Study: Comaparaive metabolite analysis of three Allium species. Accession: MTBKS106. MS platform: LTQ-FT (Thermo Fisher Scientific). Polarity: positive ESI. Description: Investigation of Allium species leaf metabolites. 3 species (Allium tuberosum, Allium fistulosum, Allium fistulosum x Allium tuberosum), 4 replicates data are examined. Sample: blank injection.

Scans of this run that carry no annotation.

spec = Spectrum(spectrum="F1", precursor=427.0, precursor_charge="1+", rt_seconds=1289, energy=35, data=[
    (278.2,112),
    (381.1,31),
    (394.9,26),
    (395.9,20),
    (409.2,25),
    (410.9,1000),
    (411.9,160)
])

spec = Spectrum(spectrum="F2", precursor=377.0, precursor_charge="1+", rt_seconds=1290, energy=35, data=[
    (308.0,306),
    (309.0,1000),
    (361.1,21)
])

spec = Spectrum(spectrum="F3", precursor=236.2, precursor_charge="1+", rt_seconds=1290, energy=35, data=[
    (86.1,648),
    (87.2,327),
    (151.2,92),
    (166.1,1000),
    (221.1,40)
])

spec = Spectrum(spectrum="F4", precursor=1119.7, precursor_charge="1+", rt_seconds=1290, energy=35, data=[
    (485.3,73),
    (1045.6,1000),
    (1102.8,372)
])

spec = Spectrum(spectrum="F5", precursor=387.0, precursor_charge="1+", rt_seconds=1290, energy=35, data=[
    (338.0,37),
    (339.0,163),
    (340.0,146),
    (350.1,275),
    (351.0,678),
    (353.0,292),
    (354.0,807),
    (355.1,225),
    (355.9,457),
    (356.7,45),
    (357.9,30),
    (367.2,30),
    (368.0,209),
    (368.8,611),
    (369.9,31),
    (371.1,497),
    (371.9,1000),
    (373.0,24),
    (373.6,30),
    (386.7,58)
])

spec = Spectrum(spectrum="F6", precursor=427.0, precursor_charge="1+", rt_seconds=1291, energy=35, data=[
    (278.1,127),
    (279.1,21),
    (308.1,28),
    (366.2,31),
    (380.0,28),
    (382.7,46),
    (383.6,23),
    (395.1,42),
    (396.1,35),
    (399.1,24),
    (409.1,65),
    (410.9,1000),
    (412.1,263)
])

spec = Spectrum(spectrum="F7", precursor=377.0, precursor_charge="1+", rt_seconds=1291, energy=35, data=[
    (308.0,302),
    (309.1,1000)
])

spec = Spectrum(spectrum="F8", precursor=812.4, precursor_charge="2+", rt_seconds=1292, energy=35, data=[
    (666.2,71),
    (667.0,121),
    (680.2,294),
    (681.1,546),
    (723.2,157),
    (724.0,61),
    (728.2,25),
    (728.9,29),
    (736.7,333),
    (737.4,1000),
    (738.1,280),
    (789.0,310),
    (793.8,44),
    (794.5,130),
    (802.7,127),
    (995.4,24),
    (996.4,26),
    (1065.5,33),
    (1066.6,77),
    (1067.5,55),
    (1164.6,52),
    (1165.6,135),
    (1166.6,183),
    (1167.5,43),
    (1221.8,30),
    (1222.6,46),
    (1223.6,82),
    (1224.6,28)
])

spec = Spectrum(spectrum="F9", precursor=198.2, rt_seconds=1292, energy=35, data=[
    (67.0,182),
    (69.1,459),
    (72.3,142),
    (79.2,260),
    (81.1,354),
    (83.1,811),
    (85.0,83),
    (86.1,170),
    (91.1,50),
    (93.1,486),
    (95.2,415),
    (97.1,1000),
    (100.1,254),
    (106.1,70),
    (107.2,571),
    (109.2,157),
    (110.1,118),
    (111.1,308),
    (114.2,205),
    (120.1,38),
    (121.2,746),
    (125.2,216),
    (128.2,298),
    (135.1,103),
    (139.2,203),
    (156.2,165),
    (157.1,137),
    (180.2,205)
])

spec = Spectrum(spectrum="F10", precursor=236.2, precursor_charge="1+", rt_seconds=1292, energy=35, data=[
    (86.1,692),
    (87.1,368),
    (151.1,87),
    (166.1,1000),
    (221.2,29)
])

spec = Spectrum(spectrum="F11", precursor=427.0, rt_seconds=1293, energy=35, data=[
    (278.1,76),
    (279.2,24),
    (366.0,34),
    (395.0,45),
    (399.0,26),
    (408.9,60),
    (410.9,1000),
    (411.9,265),
    (414.3,24)
])

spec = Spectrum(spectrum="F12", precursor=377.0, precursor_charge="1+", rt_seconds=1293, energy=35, data=[
    (308.0,285),
    (309.0,1000),
    (361.0,25)
])

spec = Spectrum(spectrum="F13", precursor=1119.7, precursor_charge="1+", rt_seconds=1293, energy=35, data=[
    (394.0,922),
    (780.0,702),
    (994.0,1000),
    (1062.0,823),
    (1075.5,701),
    (1104.1,356),
    (1105.8,381)
])

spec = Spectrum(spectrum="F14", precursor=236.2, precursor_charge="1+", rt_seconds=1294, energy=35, data=[
    (86.1,717),
    (87.1,400),
    (151.2,103),
    (166.1,1000),
    (221.1,36)
])

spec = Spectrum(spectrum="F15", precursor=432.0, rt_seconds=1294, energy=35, data=[
    (342.9,32),
    (384.8,46),
    (396.1,27),
    (397.8,28),
    (399.0,544),
    (400.1,216),
    (413.2,415),
    (414.3,324),
    (415.1,1000),
    (416.0,342),
    (417.4,37),
    (423.3,45)
])

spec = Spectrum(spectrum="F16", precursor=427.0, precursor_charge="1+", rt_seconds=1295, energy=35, data=[
    (278.0,92),
    (351.0,22),
    (367.2,31),
    (381.1,35),
    (383.0,31),
    (395.0,51),
    (396.2,29),
    (409.1,36),
    (410.9,1000),
    (412.0,238),
    (426.8,22)
])

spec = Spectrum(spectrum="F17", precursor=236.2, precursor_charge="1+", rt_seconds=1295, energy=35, data=[
    (86.1,643),
    (87.1,362),
    (151.1,99),
    (166.0,1000),
    (221.2,25)
])

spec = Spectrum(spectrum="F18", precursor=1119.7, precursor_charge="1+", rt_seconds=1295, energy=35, data=[
    (887.8,378),
    (1072.9,671),
    (1088.2,1000)
])

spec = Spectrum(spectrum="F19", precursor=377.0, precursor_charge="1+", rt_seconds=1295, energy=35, data=[
    (308.0,414),
    (309.0,1000),
    (360.9,67)
])

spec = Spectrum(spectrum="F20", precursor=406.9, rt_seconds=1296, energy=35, data=[
    (204.1,124),
    (240.2,99),
    (280.0,99),
    (316.9,136),
    (319.0,98),
    (337.6,228),
    (347.9,159),
    (351.0,146),
    (352.0,106),
    (360.0,121),
    (361.2,119),
    (363.0,340),
    (364.7,190),
    (365.9,1000),
    (368.0,83),
    (370.2,109),
    (374.0,97),
    (375.0,117),
    (379.1,206),
    (383.1,233),
    (383.9,451),
    (388.1,880),
    (389.3,408),
    (390.1,156),
    (391.0,251),
    (391.9,155),
    (397.3,123),
    (406.7,99)
])

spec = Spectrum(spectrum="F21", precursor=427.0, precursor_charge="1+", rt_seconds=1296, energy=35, data=[
    (278.0,139),
    (279.2,52),
    (340.9,22),
    (354.3,39),
    (364.7,24),
    (380.1,28),
    (381.0,45),
    (383.0,55),
    (384.1,21),
    (395.1,32),
    (396.2,51),
    (409.1,53),
    (410.2,109),
    (411.0,1000),
    (412.0,381),
    (427.2,25)
])

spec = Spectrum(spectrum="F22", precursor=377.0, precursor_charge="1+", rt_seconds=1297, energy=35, data=[
    (308.0,295),
    (309.0,1000),
    (361.1,33)
])

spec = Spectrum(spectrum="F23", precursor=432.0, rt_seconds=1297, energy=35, data=[
    (385.3,26),
    (396.3,35),
    (399.0,449),
    (400.0,289),
    (413.1,459),
    (414.2,301),
    (415.1,1000),
    (416.0,503),
    (416.9,22),
    (422.8,44)
])

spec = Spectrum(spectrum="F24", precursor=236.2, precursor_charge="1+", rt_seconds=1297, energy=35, data=[
    (86.1,643),
    (87.2,369),
    (151.1,102),
    (166.1,1000),
    (221.1,26)
])

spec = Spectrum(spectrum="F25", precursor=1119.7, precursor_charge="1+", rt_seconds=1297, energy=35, data=[
    (755.3,498),
    (796.4,751),
    (1031.6,440),
    (1057.7,1000)
])

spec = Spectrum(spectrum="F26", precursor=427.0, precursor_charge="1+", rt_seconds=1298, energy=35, data=[
    (251.1,23),
    (278.2,189),
    (279.3,32),
    (283.5,27),
    (307.2,22),
    (307.9,32),
    (351.0,20),
    (355.0,21),
    (365.3,28),
    (380.6,45),
    (382.9,74),
    (395.0,73),
    (396.1,115),
    (403.9,31),
    (409.1,56),
    (409.9,37),
    (411.0,1000),
    (412.0,481),
    (412.9,29)
])

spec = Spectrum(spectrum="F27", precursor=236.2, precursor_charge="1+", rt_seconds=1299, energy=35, data=[
    (86.1,588),
    (87.1,364),
    (151.1,73),
    (166.1,1000),
    (221.2,38)
])

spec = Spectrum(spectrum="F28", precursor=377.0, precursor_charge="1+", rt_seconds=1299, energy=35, data=[
    (308.0,319),
    (309.1,1000)
])

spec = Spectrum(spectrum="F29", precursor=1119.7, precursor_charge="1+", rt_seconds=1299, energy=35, data=[
    (844.2,681),
    (991.4,208),
    (1005.1,1000),
    (1013.2,182),
    (1031.5,272),
    (1101.4,102),
    (1115.3,253)
])

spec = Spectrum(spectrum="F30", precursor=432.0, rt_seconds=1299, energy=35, data=[
    (385.1,28),
    (396.0,22),
    (399.0,518),
    (400.1,232),
    (413.1,368),
    (414.1,224),
    (415.0,1000),
    (416.0,339),
    (422.9,47)
])

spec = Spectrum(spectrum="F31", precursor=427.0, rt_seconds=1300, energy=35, data=[
    (278.0,98),
    (279.0,22),
    (381.2,26),
    (383.0,36),
    (395.0,38),
    (396.1,21),
    (409.1,21),
    (411.0,1000),
    (412.0,264)
])

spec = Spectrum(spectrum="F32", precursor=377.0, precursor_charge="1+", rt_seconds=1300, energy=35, data=[
    (308.0,317),
    (309.0,1000),
    (361.0,33)
])

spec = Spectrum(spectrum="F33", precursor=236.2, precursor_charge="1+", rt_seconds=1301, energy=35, data=[
    (86.1,673),
    (87.1,358),
    (151.1,99),
    (166.1,1000),
    (221.1,30)
])

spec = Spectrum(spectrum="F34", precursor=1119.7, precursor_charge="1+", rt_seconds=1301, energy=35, data=[
    (457.9,214),
    (564.4,553),
    (749.7,697),
    (1095.0,151),
    (1104.1,1000)
])

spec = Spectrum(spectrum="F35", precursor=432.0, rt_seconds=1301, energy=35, data=[
    (300.9,20),
    (359.6,27),
    (385.4,58),
    (388.3,22),
    (396.2,58),
    (399.0,462),
    (400.0,510),
    (401.9,25),
    (413.2,440),
    (414.2,511),
    (415.1,1000),
    (416.0,647),
    (422.7,57),
    (423.3,23)
])

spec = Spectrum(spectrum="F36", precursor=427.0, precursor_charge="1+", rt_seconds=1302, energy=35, data=[
    (278.1,151),
    (366.1,54),
    (379.9,22),
    (380.9,30),
    (382.5,41),
    (383.2,39),
    (395.0,86),
    (396.1,36),
    (409.2,35),
    (411.0,1000),
    (412.0,347)
])

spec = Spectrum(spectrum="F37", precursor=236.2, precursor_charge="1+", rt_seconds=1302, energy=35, data=[
    (86.1,604),
    (87.1,347),
    (151.2,74),
    (166.2,1000),
    (221.2,30)
])

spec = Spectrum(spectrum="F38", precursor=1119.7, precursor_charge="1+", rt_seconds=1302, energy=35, data=[
    (485.5,405),
    (617.3,171),
    (796.6,427),
    (1065.4,864),
    (1074.1,1000)
])

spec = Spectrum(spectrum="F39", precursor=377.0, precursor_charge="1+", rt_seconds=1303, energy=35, data=[
    (307.9,306),
    (308.9,1000)
])

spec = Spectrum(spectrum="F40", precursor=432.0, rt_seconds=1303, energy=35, data=[
    (288.3,22),
    (343.4,22),
    (355.4,25),
    (373.2,22),
    (386.1,42),
    (396.2,23),
    (399.0,512),
    (400.1,394),
    (413.1,393),
    (414.1,325),
    (415.0,1000),
    (416.0,530),
    (422.8,40)
])

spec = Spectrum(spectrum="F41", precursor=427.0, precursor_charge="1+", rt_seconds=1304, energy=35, data=[
    (278.1,139),
    (279.2,64),
    (338.0,20),
    (366.2,36),
    (380.4,54),
    (382.2,24),
    (383.1,38),
    (384.9,34),
    (385.9,21),
    (395.1,66),
    (396.2,66),
    (409.0,51),
    (410.2,52),
    (411.0,1000),
    (412.0,315)
])

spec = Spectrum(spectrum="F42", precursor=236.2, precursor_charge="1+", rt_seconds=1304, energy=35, data=[
    (86.1,622),
    (87.2,357),
    (151.2,108),
    (166.1,1000),
    (221.2,45)
])

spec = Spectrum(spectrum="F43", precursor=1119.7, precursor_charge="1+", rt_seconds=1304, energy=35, data=[
    (891.5,976),
    (970.9,1000),
    (1018.4,566),
    (1101.7,939)
])

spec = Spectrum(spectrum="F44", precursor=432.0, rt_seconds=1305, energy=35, data=[
    (241.3,26),
    (331.3,20),
    (348.3,44),
    (361.8,24),
    (386.0,22),
    (396.3,23),
    (399.0,508),
    (400.0,531),
    (401.7,37),
    (404.2,28),
    (411.1,40),
    (413.1,385),
    (414.3,508),
    (415.1,1000),
    (416.1,686),
    (417.1,40),
    (417.8,22),
    (423.4,21)
])

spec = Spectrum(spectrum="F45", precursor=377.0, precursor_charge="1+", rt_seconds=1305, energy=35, data=[
    (308.0,331),
    (309.0,1000)
])

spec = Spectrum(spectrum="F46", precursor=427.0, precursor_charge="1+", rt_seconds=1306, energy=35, data=[
    (261.1,36),
    (278.1,231),
    (279.0,53),
    (307.0,22),
    (308.0,28),
    (321.9,25),
    (366.1,38),
    (380.1,38),
    (381.0,33),
    (383.0,50),
    (384.7,26),
    (386.0,24),
    (395.1,68),
    (396.0,68),
    (399.0,34),
    (409.3,49),
    (410.9,1000),
    (411.9,468),
    (413.0,25)
])

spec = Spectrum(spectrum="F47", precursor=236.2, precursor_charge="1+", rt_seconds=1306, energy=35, data=[
    (86.1,624),
    (87.1,336),
    (151.1,85),
    (166.1,1000),
    (221.1,31)
])

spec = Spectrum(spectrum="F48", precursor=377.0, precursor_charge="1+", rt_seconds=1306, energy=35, data=[
    (307.9,331),
    (309.0,1000),
    (361.0,34)
])

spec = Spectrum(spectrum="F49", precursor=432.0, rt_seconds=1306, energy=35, data=[
    (291.2,34),
    (355.3,26),
    (358.3,21),
    (368.2,30),
    (372.5,24),
    (385.3,22),
    (390.7,39),
    (396.2,32),
    (399.1,452),
    (400.1,627),
    (405.4,35),
    (413.1,382),
    (414.1,524),
    (415.0,787),
    (416.0,1000),
    (422.9,76)
])

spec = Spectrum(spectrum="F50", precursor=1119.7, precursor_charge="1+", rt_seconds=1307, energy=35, data=[
    (888.3,31),
    (984.8,227),
    (1059.3,137),
    (1089.6,1000),
    (1106.7,372)
])

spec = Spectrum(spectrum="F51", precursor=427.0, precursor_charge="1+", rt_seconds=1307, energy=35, data=[
    (278.0,171),
    (307.1,20),
    (338.0,22),
    (363.1,24),
    (366.4,36),
    (381.1,57),
    (382.7,105),
    (385.6,29),
    (390.3,27),
    (395.0,71),
    (396.1,40),
    (398.7,38),
    (399.4,21),
    (409.1,91),
    (410.4,107),
    (411.0,1000),
    (412.0,431)
])
